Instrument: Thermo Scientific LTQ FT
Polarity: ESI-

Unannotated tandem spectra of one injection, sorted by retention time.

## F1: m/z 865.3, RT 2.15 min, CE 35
++++ (> 50 %) at m/z 668.1.
+++ (20–50 %) at m/z 524.8; 710.1.
++ (5–20 %) at m/z 321.9; 465.1; 506.9; 608.2; 669.2; 711.1; 727.6.
+ (≤ 5 %) at m/z 322.9; 422.6; 507.8; 508.4; 622.1; 625.8; 643.8; 773.5; 796.5; 817.4; 818.6.

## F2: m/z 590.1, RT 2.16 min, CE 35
++++ (> 50 %) at m/z 304.1; 522.8.
+++ (20–50 %) at m/z 207.0; 448.8; 531.9; 544.6.
++ (5–20 %) at m/z 207.8; 452.7; 462.8; 463.9; 496.6; 520.0; 520.8; 522.0; 532.9; 542.7; 543.7; 545.7.
+ (≤ 5 %) at m/z 305.1; 347.1; 431.4; 450.0; 497.2; 530.8; 541.6; 554.0; 556.7; 570.2.

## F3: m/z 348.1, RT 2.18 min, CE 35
++++ (> 50 %) at m/z 206.9; 304.0.
+++ (20–50 %) at m/z 290.8.
++ (5–20 %) at m/z 278.9; 305.1.
+ (≤ 5 %) at m/z 208.0; 280.8; 320.8.

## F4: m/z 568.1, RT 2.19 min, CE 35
++++ (> 50 %) at m/z 347.8.
+++ (20–50 %) at m/z 207.1.
++ (5–20 %) at m/z 304.0; 348.9; 498.8; 500.0; 500.9; 508.9; 510.8; 521.8; 522.8.
+ (≤ 5 %) at m/z 218.9; 322.8; 324.8; 432.9; 520.8; 548.8; 549.7.

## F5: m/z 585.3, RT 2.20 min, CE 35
++++ (> 50 %) at m/z 367.1.
+++ (20–50 %) at m/z 368.2; 409.2; 516.8.
++ (5–20 %) at m/z 235.1; 348.9; 537.9; 539.7; 540.8.
+ (≤ 5 %) at m/z 336.9; 350.3; 362.9; 410.1; 421.3; 449.3; 460.9; 475.8; 496.0; 515.7; 518.2; 518.9; 526.9; 565.6; 566.7.

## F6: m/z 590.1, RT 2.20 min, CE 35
++++ (> 50 %) at m/z 206.9; 448.9; 522.9; 531.9.
+++ (20–50 %) at m/z 304.1; 520.0; 520.8; 522.0; 532.8; 542.8; 543.8; 544.8.
++ (5–20 %) at m/z 304.9; 449.9; 452.9; 471.1; 496.8; 499.1; 512.0; 541.9; 545.8.
+ (≤ 5 %) at m/z 278.9; 370.1; 454.6; 460.5; 504.7; 530.0; 570.8.

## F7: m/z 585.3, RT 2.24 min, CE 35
++++ (> 50 %) at m/z 367.1.
++ (5–20 %) at m/z 235.4; 368.1; 409.1; 409.9; 515.8; 516.9; 518.8; 538.8; 539.8.
+ (≤ 5 %) at m/z 215.3; 217.0; 349.2; 365.4; 421.0; 422.1; 450.3; 460.8; 482.7; 494.0; 495.6; 524.6; 537.6; 540.9; 547.9; 566.3.

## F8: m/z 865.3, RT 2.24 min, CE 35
++++ (> 50 %) at m/z 668.1; 709.9.
+++ (20–50 %) at m/z 507.1; 524.8.
++ (5–20 %) at m/z 422.7; 465.1; 669.2; 710.8; 818.1; 819.9.
+ (≤ 5 %) at m/z 322.0; 424.1; 506.3; 508.1; 525.8; 592.9; 625.8; 673.6; 795.2; 796.9; 818.8; 845.9.

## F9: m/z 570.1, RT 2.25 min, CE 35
++++ (> 50 %) at m/z 347.8.
+++ (20–50 %) at m/z 206.9; 348.8; 502.7.
++ (5–20 %) at m/z 304.1; 349.9; 500.9; 510.9; 513.1; 522.9; 523.7; 524.7.
+ (≤ 5 %) at m/z 221.1; 416.7; 432.8; 434.2; 487.0; 499.7; 503.4; 509.7; 512.0; 521.8; 527.0; 537.9; 550.7.

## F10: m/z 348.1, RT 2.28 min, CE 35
++++ (> 50 %) at m/z 206.9; 304.0.
+++ (20–50 %) at m/z 290.8.
++ (5–20 %) at m/z 278.8; 305.0.
+ (≤ 5 %) at m/z 208.1; 280.9; 302.8.

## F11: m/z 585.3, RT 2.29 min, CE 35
++++ (> 50 %) at m/z 367.1.
+++ (20–50 %) at m/z 516.8.
++ (5–20 %) at m/z 235.2; 368.1; 409.2; 515.8; 517.7; 526.8; 537.8; 539.7; 540.7.
+ (≤ 5 %) at m/z 236.2; 340.3; 350.4; 362.2; 362.9; 410.3; 414.4; 447.0; 493.8; 495.4; 500.7; 518.6; 527.9; 529.0; 539.0; 565.6; 566.6.

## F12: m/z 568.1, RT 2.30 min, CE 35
++++ (> 50 %) at m/z 347.8.
+++ (20–50 %) at m/z 207.0; 304.1.
++ (5–20 %) at m/z 498.8; 500.2; 500.9; 508.8; 511.0; 520.8; 521.8; 522.7.
+ (≤ 5 %) at m/z 324.0; 325.1; 348.7; 432.8; 484.8; 509.7; 510.4; 520.2; 548.6; 549.7.

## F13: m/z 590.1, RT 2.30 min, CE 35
++++ (> 50 %) at m/z 304.1; 448.8; 522.4; 523.0.
+++ (20–50 %) at m/z 207.0; 520.2; 531.9; 542.7; 543.9; 544.7.
++ (5–20 %) at m/z 208.1; 305.1; 348.0; 449.9; 453.0; 454.7; 462.9; 477.7; 496.9; 497.9; 505.5; 521.1; 529.0; 532.9; 541.7; 546.1; 570.4; 571.9.

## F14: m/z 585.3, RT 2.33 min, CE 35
++++ (> 50 %) at m/z 367.3.
+++ (20–50 %) at m/z 409.2.
++ (5–20 %) at m/z 235.1; 368.3; 410.2; 515.7; 516.7; 518.0; 539.0; 539.9.
+ (≤ 5 %) at m/z 342.9; 349.1; 363.3; 414.9; 421.1; 460.8; 490.7; 494.2; 528.5; 537.8; 540.9; 565.6; 566.7; 567.7; 576.7.

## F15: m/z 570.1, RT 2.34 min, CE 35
++++ (> 50 %) at m/z 347.8.
+++ (20–50 %) at m/z 348.9.
++ (5–20 %) at m/z 207.0; 221.0; 304.1; 349.8; 500.4; 501.4; 502.1; 502.9; 510.7; 512.8; 522.7; 523.7; 524.7.
+ (≤ 5 %) at m/z 209.2; 305.1; 416.7; 434.7; 460.4; 509.5; 511.7; 521.9; 550.8.

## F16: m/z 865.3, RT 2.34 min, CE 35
++++ (> 50 %) at m/z 668.1; 710.0.
+++ (20–50 %) at m/z 506.9; 669.1; 711.0.
++ (5–20 %) at m/z 422.8; 465.1; 524.8; 608.3; 625.6; 817.7; 818.7.
+ (≤ 5 %) at m/z 262.1; 304.0; 322.0; 466.0; 526.0; 598.1; 609.2; 629.0; 728.1; 728.9; 766.3; 816.6; 826.0; 834.6; 846.9.

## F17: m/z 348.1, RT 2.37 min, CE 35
++++ (> 50 %) at m/z 207.0; 303.9.
+++ (20–50 %) at m/z 290.8.
++ (5–20 %) at m/z 278.8; 305.0.
+ (≤ 5 %) at m/z 208.1; 280.9.

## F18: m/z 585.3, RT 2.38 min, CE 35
++++ (> 50 %) at m/z 367.2.
++ (5–20 %) at m/z 235.1; 349.2; 368.1; 409.1; 515.7; 516.9; 517.8; 526.8; 538.7; 539.5; 540.1; 566.7.
+ (≤ 5 %) at m/z 217.1; 236.4; 410.1; 421.1; 434.0; 493.9; 495.5; 518.6; 537.0; 537.9.

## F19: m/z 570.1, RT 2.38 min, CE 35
++++ (> 50 %) at m/z 347.8.
+++ (20–50 %) at m/z 207.0; 304.1; 348.9.
++ (5–20 %) at m/z 305.1; 350.0; 434.9; 484.6; 500.8; 502.1; 502.9; 510.8; 512.9; 522.8; 523.8; 524.7.
+ (≤ 5 %) at m/z 208.0; 221.4; 442.6; 444.9; 453.2; 508.9; 509.9; 546.6; 550.0; 550.8; 552.1.

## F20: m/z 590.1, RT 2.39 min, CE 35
++++ (> 50 %) at m/z 207.0; 304.1; 448.8; 522.7.
+++ (20–50 %) at m/z 520.7; 531.9; 543.8.
++ (5–20 %) at m/z 305.1; 349.0; 449.9; 452.8; 462.8; 496.8; 521.6; 523.7; 533.0; 542.0; 542.8; 544.7; 545.5; 546.6; 571.9.
+ (≤ 5 %) at m/z 323.2; 347.1; 370.0; 464.8; 530.6; 563.0.

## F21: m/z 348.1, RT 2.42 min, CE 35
++++ (> 50 %) at m/z 207.0; 304.0.
+++ (20–50 %) at m/z 290.8.
++ (5–20 %) at m/z 208.0; 278.9; 305.0.

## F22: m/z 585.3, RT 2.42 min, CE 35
++++ (> 50 %) at m/z 367.2.
+++ (20–50 %) at m/z 368.2; 409.1.
++ (5–20 %) at m/z 235.0; 349.1; 410.2; 421.1; 495.6; 516.1; 516.9; 517.9; 518.9; 524.7; 537.5; 538.6; 541.3; 566.3.
+ (≤ 5 %) at m/z 214.9; 342.8; 364.8; 366.1; 421.9; 449.7; 499.6; 527.4; 539.8; 548.0.

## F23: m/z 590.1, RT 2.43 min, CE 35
++++ (> 50 %) at m/z 304.1; 448.8; 522.6.
+++ (20–50 %) at m/z 207.0; 532.0.
++ (5–20 %) at m/z 449.8; 462.9; 520.5; 533.0; 542.1; 542.9; 544.0; 544.8; 546.0; 570.5.
+ (≤ 5 %) at m/z 208.0; 278.7; 305.1; 365.0; 368.9; 369.9; 454.3; 460.8; 487.5; 504.9; 529.3; 555.0; 566.9.

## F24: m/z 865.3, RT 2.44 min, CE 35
++++ (> 50 %) at m/z 668.1; 709.9.
+++ (20–50 %) at m/z 506.9; 524.9.
++ (5–20 %) at m/z 465.0; 625.7; 669.1; 711.0.
+ (≤ 5 %) at m/z 321.8; 466.1; 525.9; 608.1; 660.3; 727.8; 728.9; 765.6; 795.3; 817.6; 818.3; 819.8; 847.1.

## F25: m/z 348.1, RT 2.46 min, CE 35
++++ (> 50 %) at m/z 206.9; 304.0.
+++ (20–50 %) at m/z 290.8.
++ (5–20 %) at m/z 278.9; 305.0.
+ (≤ 5 %) at m/z 208.0.

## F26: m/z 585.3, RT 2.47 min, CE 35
++++ (> 50 %) at m/z 367.1.
++ (5–20 %) at m/z 235.1; 349.2; 368.2; 409.1; 515.8; 516.7; 518.7; 537.8; 538.7; 539.8.
+ (≤ 5 %) at m/z 217.1; 232.8; 351.4; 354.9; 362.9; 421.2; 422.3; 448.9; 457.0; 465.0; 493.8; 517.9; 540.9; 542.3; 564.5; 566.5; 576.8.

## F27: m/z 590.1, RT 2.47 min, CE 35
++++ (> 50 %) at m/z 304.0; 448.9; 522.7.
+++ (20–50 %) at m/z 207.0; 532.0; 543.6.
++ (5–20 %) at m/z 304.9; 449.9; 452.8; 520.7; 521.8; 532.9; 542.1; 542.7; 544.7.
+ (≤ 5 %) at m/z 368.3; 369.8; 386.7; 460.2; 462.0; 464.7; 499.7; 526.9; 545.8; 565.5; 571.0; 572.5; 573.5.

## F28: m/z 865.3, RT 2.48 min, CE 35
++++ (> 50 %) at m/z 668.0; 710.0.
+++ (20–50 %) at m/z 507.1; 524.8; 669.1.
++ (5–20 %) at m/z 422.9; 465.1; 508.0; 710.9; 727.5.
+ (≤ 5 %) at m/z 288.8; 322.0; 526.0; 546.7; 608.1; 608.9; 625.4; 626.1; 638.6; 644.9; 728.4; 795.5; 802.2; 817.2; 819.1; 819.8; 828.2; 846.2.

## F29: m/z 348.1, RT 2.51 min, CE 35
++++ (> 50 %) at m/z 206.9; 304.0.
+++ (20–50 %) at m/z 290.8.
++ (5–20 %) at m/z 208.0; 278.9; 305.1.
+ (≤ 5 %) at m/z 280.8.

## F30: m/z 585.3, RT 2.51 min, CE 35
++++ (> 50 %) at m/z 367.2.
++ (5–20 %) at m/z 235.1; 368.2; 409.1; 421.2; 515.9; 516.8; 518.9; 538.0; 539.7; 566.9.
+ (≤ 5 %) at m/z 202.0; 217.1; 349.3; 350.0; 363.0; 364.9; 416.6; 422.2; 448.8; 456.7; 529.1; 547.9; 566.2.

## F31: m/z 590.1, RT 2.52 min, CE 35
++++ (> 50 %) at m/z 207.0; 304.1; 448.9; 522.8; 531.9.
+++ (20–50 %) at m/z 522.1; 543.6.
++ (5–20 %) at m/z 208.1; 305.1; 370.1; 450.0; 452.8; 454.3; 462.8; 465.0; 532.9; 542.1; 542.9; 544.7; 545.6; 571.8.
+ (≤ 5 %) at m/z 218.7; 367.1; 387.0; 497.8; 525.1; 546.3; 570.8.

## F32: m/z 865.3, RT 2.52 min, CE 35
++++ (> 50 %) at m/z 668.1; 710.0.
+++ (20–50 %) at m/z 507.0; 669.2.
++ (5–20 %) at m/z 321.8; 465.2; 524.9; 608.1; 625.8; 711.0; 817.6; 818.8.
+ (≤ 5 %) at m/z 262.0; 322.8; 422.8; 508.2; 525.8; 686.3; 727.9; 728.6; 778.4; 796.7; 826.2; 845.6.

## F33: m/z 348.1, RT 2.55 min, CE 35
++++ (> 50 %) at m/z 206.9; 304.0.
+++ (20–50 %) at m/z 290.8.
++ (5–20 %) at m/z 207.9; 278.8; 305.0.
+ (≤ 5 %) at m/z 280.9.

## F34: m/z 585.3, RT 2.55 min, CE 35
++++ (> 50 %) at m/z 367.1.
++ (5–20 %) at m/z 215.1; 235.1; 365.0; 368.3; 409.3; 421.1; 516.0; 516.9; 518.8; 538.7; 539.8; 540.8.
+ (≤ 5 %) at m/z 217.1; 236.1; 335.8; 347.8; 363.0; 418.9; 457.0; 493.8; 495.9; 510.3; 517.8; 537.5; 565.9; 567.9; 568.9.

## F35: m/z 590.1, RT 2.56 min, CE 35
++++ (> 50 %) at m/z 207.0; 304.0; 448.8; 522.9; 531.8.
+++ (20–50 %) at m/z 449.9; 522.1; 532.8; 543.7.
++ (5–20 %) at m/z 208.0; 219.0; 305.0; 347.7; 452.6; 454.0; 454.8; 462.7; 497.0; 520.3; 521.2; 531.0; 542.8; 544.7; 545.7; 570.1; 572.7.
+ (≤ 5 %) at m/z 239.1; 370.0.

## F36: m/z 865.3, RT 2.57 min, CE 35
++++ (> 50 %) at m/z 668.1; 710.0.
+++ (20–50 %) at m/z 507.0; 524.8; 669.3; 711.1.
++ (5–20 %) at m/z 465.2; 608.1; 818.1; 819.0.
+ (≤ 5 %) at m/z 405.0; 422.6; 466.3; 508.0; 523.6; 525.8; 625.8; 727.3; 728.5; 762.4; 773.0; 795.1; 796.7; 799.1; 820.1.

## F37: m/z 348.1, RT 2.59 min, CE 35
++++ (> 50 %) at m/z 207.0; 304.0.
+++ (20–50 %) at m/z 290.9.
++ (5–20 %) at m/z 208.1; 279.0; 305.0.
+ (≤ 5 %) at m/z 280.8.

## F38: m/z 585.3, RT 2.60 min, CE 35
++++ (> 50 %) at m/z 367.1.
+++ (20–50 %) at m/z 409.1.
++ (5–20 %) at m/z 235.2; 349.3; 368.1; 515.8; 516.8; 537.7; 539.7; 540.7.
+ (≤ 5 %) at m/z 217.1; 233.3; 365.8; 381.0; 410.1; 421.3; 432.7; 443.5; 486.6; 492.7; 495.7; 517.7; 527.8; 538.7.

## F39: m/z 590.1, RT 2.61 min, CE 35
++++ (> 50 %) at m/z 448.7; 522.9.
+++ (20–50 %) at m/z 207.0; 304.1; 520.9; 522.2; 531.9; 542.7.
++ (5–20 %) at m/z 208.0; 347.0; 369.3; 449.8; 452.7; 462.9; 504.7; 531.1; 533.1; 543.8; 544.6; 545.3; 546.1; 570.8.
+ (≤ 5 %) at m/z 326.9; 436.8; 496.6; 497.7; 498.9; 507.1.

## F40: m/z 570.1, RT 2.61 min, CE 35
++++ (> 50 %) at m/z 347.8.
+++ (20–50 %) at m/z 206.9; 303.9; 348.9; 500.6; 523.7.
++ (5–20 %) at m/z 208.1; 349.9; 501.7; 502.8; 510.9; 512.8; 522.8; 524.6; 551.7.
+ (≤ 5 %) at m/z 375.0; 416.2; 433.7; 457.9; 468.8; 484.8; 489.8; 497.2; 511.9; 525.5; 526.3; 532.5; 550.8.

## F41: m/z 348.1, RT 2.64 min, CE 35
++++ (> 50 %) at m/z 206.9; 304.0.
+++ (20–50 %) at m/z 291.0.
++ (5–20 %) at m/z 278.9; 305.2.
+ (≤ 5 %) at m/z 208.0.

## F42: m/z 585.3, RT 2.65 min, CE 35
++++ (> 50 %) at m/z 367.2.
+++ (20–50 %) at m/z 409.1.
++ (5–20 %) at m/z 349.1; 368.2; 421.1; 516.9; 538.8; 539.8.
+ (≤ 5 %) at m/z 191.3; 217.1; 235.2; 342.9; 448.6; 460.8; 492.6; 495.8; 496.8; 515.8; 518.8; 520.7; 537.5; 540.7; 566.6.

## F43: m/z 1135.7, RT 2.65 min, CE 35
++++ (> 50 %) at m/z 857.3; 1041.1; 1042.3.
+++ (20–50 %) at m/z 631.3; 1081.4.
++ (5–20 %) at m/z 632.1; 677.4; 858.3; 1041.7; 1082.5; 1087.4.
+ (≤ 5 %) at m/z 420.7; 460.6; 753.3; 916.4; 926.5; 963.1; 971.1; 973.7; 976.6; 1024.9; 1029.2; 1035.1; 1078.7; 1088.7; 1097.4; 1115.8; 1117.0.

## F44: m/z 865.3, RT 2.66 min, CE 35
++++ (> 50 %) at m/z 668.1; 709.9.
+++ (20–50 %) at m/z 669.0.
++ (5–20 %) at m/z 465.2; 506.9; 508.0; 525.0; 711.1; 727.8; 798.2; 818.0; 818.7.
+ (≤ 5 %) at m/z 321.9; 422.5; 424.1; 525.9; 546.2; 608.1; 626.0; 703.8; 796.7; 817.3; 829.2; 847.4.

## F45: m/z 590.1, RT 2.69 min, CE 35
++++ (> 50 %) at m/z 207.0; 448.9; 522.8; 532.0.
+++ (20–50 %) at m/z 304.1; 520.8; 521.9; 542.2; 543.1.
++ (5–20 %) at m/z 208.0; 305.1; 433.2; 449.8; 452.9; 496.7; 519.7; 532.8; 543.9; 544.7; 545.9; 570.7; 572.8.
+ (≤ 5 %) at m/z 462.9; 481.7; 505.9; 506.9; 541.3; 548.0.

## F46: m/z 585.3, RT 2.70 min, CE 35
++++ (> 50 %) at m/z 367.2.
+++ (20–50 %) at m/z 409.2.
++ (5–20 %) at m/z 235.1; 368.2; 410.1; 421.5; 448.1; 516.7; 518.7; 538.8; 539.7; 540.8.
+ (≤ 5 %) at m/z 217.0; 341.0; 347.0; 349.2; 422.3; 449.8; 495.9; 516.0; 517.8; 537.7; 541.7; 542.7; 565.7; 566.8; 568.4; 575.2.

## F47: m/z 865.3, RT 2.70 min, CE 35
++++ (> 50 %) at m/z 668.1; 710.0.
+++ (20–50 %) at m/z 506.9; 524.8; 669.1.
++ (5–20 %) at m/z 321.7; 465.2; 508.0; 625.9; 711.1; 727.4; 795.3; 819.5.
+ (≤ 5 %) at m/z 422.8; 466.2; 525.9; 660.8; 712.6; 817.5; 818.6; 842.5; 845.3.

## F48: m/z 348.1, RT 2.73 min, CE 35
++++ (> 50 %) at m/z 206.9; 304.0.
+++ (20–50 %) at m/z 290.8.
++ (5–20 %) at m/z 278.8; 304.9.
+ (≤ 5 %) at m/z 208.0; 281.0; 320.9.

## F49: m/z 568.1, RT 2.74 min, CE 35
++++ (> 50 %) at m/z 347.9.
+++ (20–50 %) at m/z 207.1.
++ (5–20 %) at m/z 218.8; 304.2; 499.7; 500.9; 508.8; 510.9; 521.1; 521.9; 522.7.
+ (≤ 5 %) at m/z 322.9; 348.8; 432.2; 497.9; 498.7; 520.2; 524.2.

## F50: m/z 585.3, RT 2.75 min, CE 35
++++ (> 50 %) at m/z 367.1.
+++ (20–50 %) at m/z 368.1; 409.3; 539.4.
++ (5–20 %) at m/z 235.1; 349.3; 410.2; 516.2; 517.2; 518.8; 537.8; 540.3; 542.4.
+ (≤ 5 %) at m/z 217.2; 348.2; 350.2; 380.8; 395.8; 421.2; 460.9; 526.0; 528.7; 540.9; 547.2; 558.3; 564.6; 565.3; 566.9.

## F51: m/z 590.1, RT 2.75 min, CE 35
++++ (> 50 %) at m/z 207.0; 304.0; 448.9; 522.9; 532.0.
+++ (20–50 %) at m/z 522.3; 533.0; 542.6; 544.7.
++ (5–20 %) at m/z 304.9; 344.9; 449.9; 454.2; 462.9; 464.6; 496.8; 520.2; 521.0; 526.8; 541.7; 543.7; 545.9; 546.9; 570.7; 581.3.
+ (≤ 5 %) at m/z 452.2; 560.7; 573.0.
